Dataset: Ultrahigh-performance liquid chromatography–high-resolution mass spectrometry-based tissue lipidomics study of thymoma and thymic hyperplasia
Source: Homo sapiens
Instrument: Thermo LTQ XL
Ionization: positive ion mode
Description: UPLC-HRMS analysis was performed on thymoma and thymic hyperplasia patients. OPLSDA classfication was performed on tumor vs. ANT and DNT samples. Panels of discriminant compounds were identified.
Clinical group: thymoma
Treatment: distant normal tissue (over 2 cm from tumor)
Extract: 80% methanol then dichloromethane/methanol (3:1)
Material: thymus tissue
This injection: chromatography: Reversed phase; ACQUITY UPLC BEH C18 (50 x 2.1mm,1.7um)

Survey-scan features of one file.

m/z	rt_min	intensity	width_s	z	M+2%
724.530	7.64	2.1e6	12	1	7
772.587	7.66	4.4e5	12	1	5
102.127	7.67	5.3e5	5	-	-
834.602	7.70	2.6e5	11	1	7
430.409	7.70	2.4e5	82	1	-
810.601	7.70	1.5e5	14	-	-
750.545	7.75	8.6e5	14	1	6
102.127	7.75	5.5e5	4	-	-
680.482	7.80	1.2e6	12	1	6
663.454	7.80	1.2e5	10	1	7
708.514	7.82	1.1e6	12	1	6
121.122	7.82	2.2e5	7	-	-
1046.793	7.82	6.4e4	12	1	26
744.591	7.86	6.4e5	15	1	5
102.127	7.88	5.6e5	9	-	-
770.607	7.93	4.3e5	13	1	6
102.127	7.96	5.9e5	13	-	-
538.520	8.06	1.1e6	12	1	3
560.501	8.06	6.0e4	9	1	-
700.530	8.08	2.6e6	12	1	8
102.127	8.11	4.6e5	4	-	-
121.122	8.11	2.2e5	8	-	-
734.572	8.14	8.4e6	14	1	11
102.127	8.14	4.8e5	3	-	-
731.609	8.17	1.6e6	13	1	5
734.550	8.17	6.2e4	11	-	-
726.546	8.19	1.1e6	14	1	-
792.552	8.19	6.1e4	12	-	-
121.122	8.20	2.2e5	6	-	-
102.127	8.22	4.3e5	6	-	-
760.588	8.31	1.7e7	15	1	12
782.567	8.31	1.3e5	13	1	-
102.127	8.32	4.1e5	10	-	-
121.122	8.32	2.5e5	8	-	-
760.556	8.34	9.0e4	11	1	11
810.603	8.35	5.2e6	14	1	12
102.127	8.35	4.9e5	10	-	-
757.624	8.35	1.4e5	11	1	7
836.616	8.39	1.3e5	12	1	13
634.541	8.40	3.2e5	11	1	-
121.122	8.42	2.4e5	12	-	-
118.086	8.53	1.1e5	44	-	-
102.127	8.59	5.3e5	11	-	-
121.122	8.64	2.1e5	10	-	-
102.127	8.69	5.0e5	12	-	-
121.122	8.73	2.1e5	10	-	-
813.618	8.75	7.4e4	13	1	-
808.582	8.76	1.2e5	13	1	-
786.604	8.78	1.6e7	17	1	14
738.544	8.78	6.7e4	11	1	11
121.122	8.84	2.2e5	6	-	-
786.640	8.84	6.9e4	18	-	-
748.586	8.87	5.7e4	15	1	11
718.540	8.89	3.5e5	11	1	5
768.557	8.95	1.5e6	13	1	7
102.127	8.95	4.9e5	5	-	-
744.555	9.01	1.6e5	11	1	-
138.055	9.09	1.0e5	201	-	-
102.127	9.18	5.6e5	17	-	-
118.086	9.21	1.1e5	54	1	-
776.561	9.26	1.8e5	11	1	7
718.576	9.27	4.9e5	16	1	5
790.562	9.31	9.6e5	17	1	5
752.560	9.31	1.6e5	12	1	9
714.543	9.32	8.8e4	12	-	-
684.205	9.35	1.8e6	13	1	49
744.591	9.37	9.1e5	15	1	5
121.122	9.38	2.3e5	14	-	-
794.605	9.38	9.2e4	12	1	10
748.585	9.38	7.0e4	15	1	9
744.558	9.40	1.3e6	14	1	6
812.618	9.42	6.6e5	15	1	6
132.102	9.46	1.0e5	167	1	-
102.127	9.51	5.5e5	9	-	-
121.122	9.53	2.1e5	5	-	-
774.602	9.55	1.6e5	14	1	7
118.086	9.58	1.1e5	12	1	-
720.591	9.66	2.7e5	16	-	-
102.127	9.69	6.1e5	16	-	-
721.594	9.71	8.0e4	16	1	-
167.013	9.74	9.4e4	231	-	-
746.607	9.78	3.5e5	20	1	5
102.127	9.79	6.0e5	4	-	-
118.086	9.87	1.1e5	14	-	-
102.127	9.89	6.4e5	8	-	-
770.608	9.91	5.5e5	18	1	11
796.621	9.91	6.4e4	17	1	-
102.127	9.96	6.0e5	5	-	-
102.127	9.99	5.9e5	6	-	-
752.561	10.11	1.8e6	15	1	8
702.545	10.12	6.7e5	14	1	5
778.574	10.14	6.6e4	14	1	-
121.122	10.20	2.1e5	7	-	-
132.102	10.20	9.5e4	19	-	-
102.127	10.22	6.1e5	7	-	-
118.086	10.29	1.1e5	73	-	-
138.055	10.30	1.1e5	100	-	-
177.034	10.34	9.0e4	259	-	-
102.127	10.35	6.4e5	6	-	-
638.572	10.35	1.3e5	11	1	6
610.542	10.37	8.4e5	15	1	4
121.122	10.37	2.1e5	9	-	-
631.470	10.37	8.5e4	12	1	5
615.496	10.40	1.1e5	13	1	5
102.127	10.42	6.3e5	4	-	-
772.621	10.42	9.4e4	19	1	10
102.127	10.52	6.1e5	14	-	-
664.587	10.52	7.6e4	12	1	7
636.557	10.55	6.2e5	16	1	3
728.561	10.67	2.5e6	17	1	9
102.127	10.67	5.9e5	10	-	-
121.122	10.67	2.1e5	8	-	-
566.551	10.68	9.6e4	11	1	5
762.603	10.75	9.7e5	18	1	6
759.640	10.81	1.0e6	19	1	6
102.127	10.88	5.5e5	5	-	-
811.671	10.93	5.8e5	20	1	7
788.619	10.94	3.9e6	20	1	12
102.127	10.99	5.9e5	9	-	-
102.127	11.02	5.6e5	5	-	-
121.122	11.02	2.2e5	17	-	-
132.102	11.06	9.7e4	33	1	-
785.656	11.07	5.7e5	19	1	7
102.127	11.09	6.0e5	8	-	-
102.127	11.21	6.1e5	4	-	-
121.122	11.22	2.1e5	13	-	-
814.632	11.24	7.4e4	31	1	-
480.514	11.27	6.6e4	12	1	4
102.127	11.32	6.3e5	5	-	-
121.122	11.32	2.2e5	17	-	-
167.013	11.32	9.8e4	72	-	-
102.127	11.34	6.5e5	11	-	-
138.055	11.36	1.0e5	18	-	-
754.575	11.39	6.8e4	16	1	-
121.122	11.41	1.9e5	4	-	-
102.127	11.49	6.5e5	13	-	-
118.086	11.52	1.1e5	25	-	-
132.102	11.52	9.3e4	8	-	-
102.127	11.67	6.3e5	4	-	-
121.122	11.67	2.0e5	12	-	-
102.127	11.71	6.6e5	12	-	-
746.572	11.71	6.0e5	15	1	5
102.127	11.76	6.8e5	9	-	-
132.102	11.79	9.6e4	23	-	-
102.127	11.89	7.0e5	3	-	-
102.127	12.01	6.7e5	10	-	-
102.127	12.10	6.9e5	6	-	-
118.086	12.10	1.1e5	20	-	-
167.013	12.10	9.7e4	60	-	-
177.034	12.10	9.1e4	135	-	-
121.122	12.13	2.1e5	16	-	-
138.055	12.13	9.8e4	40	-	-
102.127	12.17	6.7e5	4	-	-
171.149	12.23	8.1e4	238	-	-
118.086	12.25	1.1e5	18	-	-
758.224	12.27	3.6e5	14	1	41
102.127	12.29	6.5e5	4	-	-
121.122	12.30	2.0e5	13	-	-
102.127	12.32	6.5e5	4	-	-
102.127	12.37	6.7e5	4	-	-
132.102	12.37	9.4e4	23	-	-
772.621	12.39	5.9e4	20	1	-
102.127	12.42	6.9e5	12	-	-
102.127	12.54	7.0e5	6	-	-
138.055	12.58	1.0e5	28	-	-
102.127	12.63	6.8e5	8	-	-
121.122	12.63	2.0e5	17	-	-
102.127	12.71	6.9e5	7	-	-
121.122	12.71	1.8e5	6	-	-
132.102	12.75	9.3e4	21	-	-
799.669	12.78	6.8e4	23	-	-
167.013	12.82	9.3e4	42	-	-
102.127	12.94	6.8e5	14	-	-
612.557	12.94	1.3e5	13	1	4
118.086	13.02	1.1e5	11	-	-
102.127	13.06	6.8e5	4	-	-
174.160	13.06	1.0e5	117	-	-
132.102	13.09	1.1e5	20	-	-
638.572	13.11	7.9e4	14	-	-
102.127	13.14	6.7e5	4	-	-
118.086	13.16	1.1e5	29	-	-
730.577	13.26	4.1e5	19	1	4
102.127	13.33	6.7e5	6	-	-
121.122	13.33	1.9e5	9	-	-
121.122	13.38	2.1e5	11	-	-
102.127	13.40	7.0e5	6	-	-
121.122	13.45	2.0e5	7	-	-
102.127	13.47	6.7e5	4	-	-
102.127	13.55	6.7e5	4	-	-
132.102	13.57	9.6e4	39	-	-
102.127	13.59	6.7e5	5	-	-
118.086	13.59	1.1e5	14	-	-
102.127	13.62	7.1e5	7	-	-
138.055	13.67	1.0e5	17	-	-
102.127	13.69	6.9e5	6	-	-
102.127	13.74	6.6e5	4	-	-
121.122	13.74	2.5e5	14	-	-
813.687	13.81	2.4e6	33	1	12
121.122	13.89	2.7e5	8	-	-
422.303	13.94	1.2e5	148	1	4
594.582	13.94	6.1e4	10	1	10
787.672	13.97	4.1e6	15	1	13
646.614	13.99	2.8e5	10	1	5
102.127	14.00	6.2e5	4	-	-
767.687	14.00	6.1e4	27	1	-
121.122	14.03	3.2e5	8	-	-
620.598	14.07	3.1e5	9	1	4
430.409	14.08	3.3e5	451	-	-
406.330	14.10	4.6e5	166	1	2
121.122	14.11	3.7e5	6	-	-
102.127	14.15	6.8e5	11	-	-
102.127	14.19	6.7e5	7	-	-
132.102	14.19	1.0e5	13	-	-
508.545	14.23	1.6e5	7	1	-
121.122	14.29	4.0e5	7	-	-
121.122	14.32	4.2e5	9	-	-
189.102	14.34	5.8e4	336	-	-
121.122	14.39	4.4e5	4	-	-
102.127	14.42	6.9e5	5	-	-
121.122	14.42	4.5e5	4	-	-
832.241	14.44	1.2e5	6	1	42
121.122	14.47	4.4e5	4	-	-
121.122	14.50	4.5e5	4	-	-
801.687	14.52	1.6e6	10	1	7
237.092	14.52	1.7e5	450	-	-
177.034	14.53	1.2e5	120	-	-
102.127	14.55	7.2e5	9	-	-
634.613	14.55	1.0e5	7	1	-
186.044	14.58	1.1e5	503	-	-
680.481	14.63	1.4e5	44	1	6
132.102	14.63	1.2e5	30	-	-
708.511	14.64	7.2e4	43	1	-
632.634	14.68	7.3e4	7	1	10
102.127	14.69	7.4e5	7	-	-
121.122	14.69	5.3e5	13	-	-
606.619	14.71	3.9e5	7	1	4
102.127	14.73	7.0e5	6	-	-
121.122	14.73	5.1e5	5	-	-
102.127	14.81	6.7e5	8	-	-
622.614	14.84	5.0e5	7	1	4
815.703	14.85	4.4e6	10	1	13
648.630	14.89	6.9e5	14	1	5
132.102	14.93	1.4e5	15	-	-
121.122	14.96	6.4e5	4	-	-
103.111	14.96	1.3e5	55	-	-
102.127	14.98	7.6e5	9	-	-
177.034	14.98	1.2e5	106	-	-
121.122	15.00	6.3e5	15	-	-
102.127	15.04	7.1e5	4	-	-
121.122	15.08	6.6e5	8	-	-
102.091	15.09	8.3e4	131	-	-
636.629	15.12	9.8e4	7	1	6
121.122	15.17	6.2e5	4	-	-
103.111	15.21	1.3e5	8	-	-
102.127	15.27	8.4e5	6	-	-
634.650	15.29	7.8e4	6	1	6
102.127	15.30	7.9e5	17	-	-
121.122	15.30	6.5e5	9	-	-
103.111	15.30	1.3e5	7	-	-
102.127	15.33	7.8e5	4	-	-
102.127	15.37	7.7e5	3	-	-
121.122	15.37	7.1e5	12	-	-
650.646	15.38	3.7e5	7	1	4
102.127	15.41	7.9e5	6	-	-
103.111	15.45	1.4e5	15	-	-
121.122	15.54	6.7e5	3	-	-
102.127	15.56	8.4e5	10	-	-
132.102	15.58	1.5e5	60	-	-
121.122	15.62	6.7e5	4	-	-
102.127	15.64	9.1e5	5	1	-
121.122	15.66	7.3e5	6	-	-
102.127	15.69	8.3e5	5	-	-
118.086	15.69	1.6e5	41	-	-
121.122	15.77	7.9e5	10	-	-
102.127	15.80	8.4e5	5	-	-
816.708	15.80	1.5e5	7	1	9
121.122	15.83	6.8e5	4	-	-
102.127	15.85	8.3e5	5	-	-
102.127	15.88	9.1e5	5	-	-
121.122	15.88	7.6e5	6	-	-
890.781	15.88	9.3e4	24	1	-
103.111	15.92	1.7e5	21	-	-
880.720	15.93	3.8e5	15	1	10
868.739	15.93	5.7e4	14	-	-
894.756	15.95	3.0e5	8	1	8
103.111	16.00	1.7e5	6	-	-
102.127	16.03	8.2e5	4	-	-
102.127	16.06	8.4e5	6	-	-
766.692	16.11	1.2e5	11	1	-
121.122	16.12	7.9e5	9	-	-
818.726	16.12	7.9e5	9	1	10
102.127	16.12	7.1e5	4	-	-
792.710	16.12	5.6e5	7	1	5
103.111	16.12	1.6e5	7	-	-
844.742	16.17	1.1e6	9	1	12
121.122	16.19	9.0e5	8	-	-
896.773	16.22	3.4e6	10	1	26
901.725	16.22	1.2e5	10	1	18
917.699	16.22	1.1e5	10	1	-
870.758	16.24	2.3e6	10	1	15
924.802	16.24	4.0e5	8	1	11
103.111	16.24	1.8e5	8	-	-
875.710	16.24	8.1e4	11	1	13
920.770	16.25	1.4e5	8	1	-
946.785	16.25	7.8e4	8	1	-
102.127	16.31	8.3e5	8	-	-
118.086	16.31	1.5e5	46	-	-
132.102	16.31	1.5e5	94	-	-
858.755	16.33	8.1e4	9	1	12
948.801	16.38	1.1e5	9	-	-
806.723	16.38	6.3e4	16	1	14
102.127	16.39	8.0e5	11	-	-
922.788	16.39	7.0e5	7	1	-
794.725	16.42	6.6e5	8	1	6
851.710	16.44	7.0e4	11	1	-
820.742	16.46	2.1e6	9	1	10
846.758	16.47	4.5e6	10	1	17
121.122	16.49	1.2e6	12	-	-
872.774	16.50	1.9e7	7	1	21
898.789	16.50	1.3e7	8	1	29
927.820	16.50	3.0e5	14	-	-
100.090	16.50	2.0e5	8	-	-
919.714	16.52	1.5e5	12	1	-
877.726	16.53	3.3e5	14	1	-
893.700	16.53	1.9e5	13	1	18
903.740	16.53	1.8e5	15	1	15
949.804	16.53	6.7e4	18	-	-
121.122	16.55	1.2e6	7	-	-
926.817	16.55	5.6e5	15	-	-
103.111	16.56	2.0e5	19	-	-
102.127	16.62	6.7e5	4	-	-
860.773	16.62	4.2e5	7	1	9
950.818	16.62	2.6e5	7	1	21
886.787	16.64	2.4e5	8	1	11
782.723	16.64	6.0e4	14	1	16
924.804	16.65	1.0e6	11	1	-
834.756	16.65	2.1e5	9	1	-
808.740	16.65	1.6e5	12	1	-
102.127	16.70	8.2e5	10	-	-
874.721	16.74	5.7e4	11	1	37
822.757	16.76	2.1e6	10	1	8
896.718	16.76	1.2e5	14	-	-
901.780	16.76	5.9e4	12	-	-
874.790	16.77	3.4e7	8	1	20
900.804	16.77	1.7e7	10	1	-
848.774	16.77	7.6e6	10	1	17
100.091	16.77	1.0e6	4	-	-
100.202	16.77	6.3e5	7	-	-
796.739	16.79	1.2e5	14	1	12
926.818	16.80	9.4e5	13	-	-
100.202	16.80	6.3e5	11	-	-
875.820	16.80	1.2e5	13	1	10
874.737	16.80	1.0e5	5	1	20
874.848	16.80	7.0e4	9	1	52
283.742	16.80	5.9e4	14	-	-
121.122	16.82	1.3e6	16	-	-
100.091	16.82	8.1e5	4	-	-
895.715	16.83	1.9e5	15	-	-
853.726	16.83	6.8e4	16	1	-
930.837	16.83	6.4e4	14	1	-
102.127	16.85	7.4e5	3	-	-
879.741	16.85	2.8e5	15	1	-
103.111	16.85	2.5e5	18	-	-
905.755	16.85	1.6e5	14	1	-
921.729	16.85	1.0e5	15	1	-
927.820	16.88	5.4e5	12	-	-
952.832	16.88	1.6e5	9	1	21
102.127	16.91	8.0e5	18	-	-
862.789	16.91	4.9e5	8	1	9
836.772	16.91	2.7e5	10	1	9
888.803	16.92	4.6e5	7	1	11
121.122	16.94	1.2e6	4	-	-
810.755	16.94	1.1e5	11	1	12
102.127	16.95	8.4e5	5	-	-
100.315	17.01	7.7e5	4	-	-
881.757	17.03	2.4e5	16	1	16
876.805	17.04	2.2e7	9	1	20
902.820	17.04	1.4e7	9	1	27
850.789	17.04	4.7e6	8	1	15
928.834	17.04	1.3e6	9	1	-
100.426	17.04	5.0e5	5	-	-
100.538	17.04	2.0e5	9	-	-
908.774	17.04	8.8e4	16	1	-
877.836	17.04	6.4e4	9	1	-
103.205	17.04	6.2e4	9	-	-
100.315	17.06	8.1e5	4	-	-
923.745	17.06	9.0e4	14	1	25
100.426	17.07	4.4e5	10	-	-
103.111	17.07	2.6e5	9	-	-
824.771	17.07	1.5e5	10	1	12
897.731	17.07	1.4e5	14	1	19
876.847	17.07	1.3e5	10	1	19
876.754	17.07	1.2e5	7	1	16
902.861	17.07	8.9e4	11	1	-
876.772	17.07	8.9e4	9	1	22
902.766	17.07	7.8e4	7	1	30
876.861	17.07	7.5e4	9	1	33
121.122	17.09	1.3e6	4	-	-
100.315	17.09	6.1e5	5	-	-
121.122	17.13	1.4e6	6	-	-
